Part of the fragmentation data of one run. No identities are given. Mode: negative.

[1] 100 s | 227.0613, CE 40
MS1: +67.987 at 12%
72.008	6;
78.958	22;
79.962	5;
92.927	11;
94.924	5;
96.968	6;
130.983	5;
152.075	32;
168.041	13;
169.102	100;
227.062	24

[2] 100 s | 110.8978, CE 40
50.528	75;
68.944	66;
74.705	67;
80.433	66;
110.898	100

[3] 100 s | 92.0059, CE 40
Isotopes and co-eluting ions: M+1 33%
61.250	90;
65.214	87;
73.830	100;
80.071	97

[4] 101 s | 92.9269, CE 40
50.032	3;
62.529	3;
92.927	100

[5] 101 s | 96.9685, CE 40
78.958	100;
96.969	13

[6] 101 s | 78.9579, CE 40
78.918	1;
78.937	1;
78.958	100;
78.980	1

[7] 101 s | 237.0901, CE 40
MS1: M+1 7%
72.008	8;
94.924	10;
147.044	6;
152.076	34;
164.070	12;
169.102	100;
170.106	10;
237.090	7

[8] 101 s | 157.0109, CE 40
78.958	35;
86.993	5;
89.023	100;
90.027	5;
96.969	60;
102.988	11;
114.987	10;
125.872	11;
128.899	9;
129.004	7;
130.983	33;
138.913	11

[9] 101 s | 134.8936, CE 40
65.013	5;
78.958	5;
92.024	100;
93.027	5;
134.894	42

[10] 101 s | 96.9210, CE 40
78.958	100

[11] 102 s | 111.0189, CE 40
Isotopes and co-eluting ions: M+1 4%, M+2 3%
68.994	9;
111.019	100

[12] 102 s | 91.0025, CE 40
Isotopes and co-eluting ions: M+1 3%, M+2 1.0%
72.479	100

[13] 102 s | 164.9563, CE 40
72.008	38;
73.012	8;
78.958	36;
89.023	11;
96.969	85;
103.054	7;
104.058	6;
120.953	5;
136.932	17;
147.044	62;
148.048	100;
149.051	9

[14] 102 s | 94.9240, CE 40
78.958	100;
94.924	6

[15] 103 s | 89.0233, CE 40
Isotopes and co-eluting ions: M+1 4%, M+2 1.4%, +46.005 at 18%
71.012	3;
87.008	2;
89.023	100

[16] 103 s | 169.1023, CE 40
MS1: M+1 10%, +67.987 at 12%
72.008	26;
78.957	4;
96.969	6;
152.076	100;
153.079	10;
169.102	90

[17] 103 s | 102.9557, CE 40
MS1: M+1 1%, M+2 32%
53.979	25;
57.034	27;
72.008	48;
74.024	100

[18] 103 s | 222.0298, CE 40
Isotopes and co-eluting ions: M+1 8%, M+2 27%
72.008	8;
78.958	5;
147.044	40;
154.915	7;
164.071	100;
165.075	9;
222.030	23

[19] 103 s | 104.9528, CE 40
67.023	100;
80.159	80

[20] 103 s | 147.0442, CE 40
56.568	8;
89.023	100;
104.959	11;
120.954	29;
137.272	10

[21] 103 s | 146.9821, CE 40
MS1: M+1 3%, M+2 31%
61.988	10;
89.023	100;
120.954	25

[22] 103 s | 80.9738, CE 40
80.151	29;
80.916	100;
80.962	70

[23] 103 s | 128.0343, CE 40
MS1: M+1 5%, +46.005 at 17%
88.039	23;
128.034	100

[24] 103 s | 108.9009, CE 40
62.431	67;
108.900	100

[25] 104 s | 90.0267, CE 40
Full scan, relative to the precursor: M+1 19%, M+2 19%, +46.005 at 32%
58.218	7;
59.433	8;
59.913	7;
76.575	7;
85.300	7;
90.027	100

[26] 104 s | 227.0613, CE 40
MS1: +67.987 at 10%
72.008	9;
78.958	35;
92.927	23;
94.923	11;
152.075	32;
158.977	8;
168.043	15;
169.102	100;
227.062	28

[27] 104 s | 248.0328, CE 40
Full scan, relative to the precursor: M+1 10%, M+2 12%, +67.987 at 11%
61.987	49;
62.995	7;
147.045	31;
164.071	100

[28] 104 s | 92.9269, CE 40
70.668	3;
71.845	3;
82.214	3;
92.927	100

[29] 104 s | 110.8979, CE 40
110.898	17;
111.019	100

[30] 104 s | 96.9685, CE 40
78.958	100;
96.969	12

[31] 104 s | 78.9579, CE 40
78.918	1;
78.958	100

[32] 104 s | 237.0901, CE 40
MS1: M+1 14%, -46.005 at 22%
72.008	9;
78.959	4;
94.924	14;
147.044	8;
152.075	32;
153.077	4;
164.072	21;
169.102	100;
170.106	10;
217.129	7;
237.091	7

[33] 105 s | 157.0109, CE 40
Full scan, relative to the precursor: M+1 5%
78.958	29;
86.992	5;
89.023	100;
90.027	6;
96.969	51;
102.987	14;
114.988	7;
125.873	7;
128.899	9;
129.003	8;
130.982	40;
138.914	11

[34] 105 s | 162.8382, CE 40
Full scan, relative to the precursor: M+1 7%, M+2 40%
72.008	23;
103.054	7;
147.044	100;
162.838	8

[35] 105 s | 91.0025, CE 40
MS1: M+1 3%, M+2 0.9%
91.027	100

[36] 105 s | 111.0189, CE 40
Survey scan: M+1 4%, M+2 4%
82.959	9;
108.345	11;
111.019	100

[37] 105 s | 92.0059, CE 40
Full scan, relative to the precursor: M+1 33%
92.024	100

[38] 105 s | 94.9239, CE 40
78.958	100;
94.924	5

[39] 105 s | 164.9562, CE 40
72.008	41;
73.012	7;
78.958	40;
89.023	4;
96.969	86;
103.054	5;
104.059	7;
136.932	11;
138.929	4;
147.044	78;
147.069	4;
148.048	100;
149.051	7

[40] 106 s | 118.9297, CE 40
60.404	19;
61.987	100;
105.128	15;
118.928	51

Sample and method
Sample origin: Homo sapiens
MS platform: Thermo Q Exactive HF-X Orbitrap
Preparation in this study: Cells quenched in liquid nitrogen, ground and extracted with methanol:water 4:1 with internal standards, ultrasonicated, centrifuged; reversed-phase UPLC (HSS T3) with Q Exactive HF-X, positive and negative ion modes.
Run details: strain: SNU-668 Erastin-resistant; method: negative ion mode; material: gastric cancer cells; genotype: non-targeting control shRNA; sample source: NC5
Data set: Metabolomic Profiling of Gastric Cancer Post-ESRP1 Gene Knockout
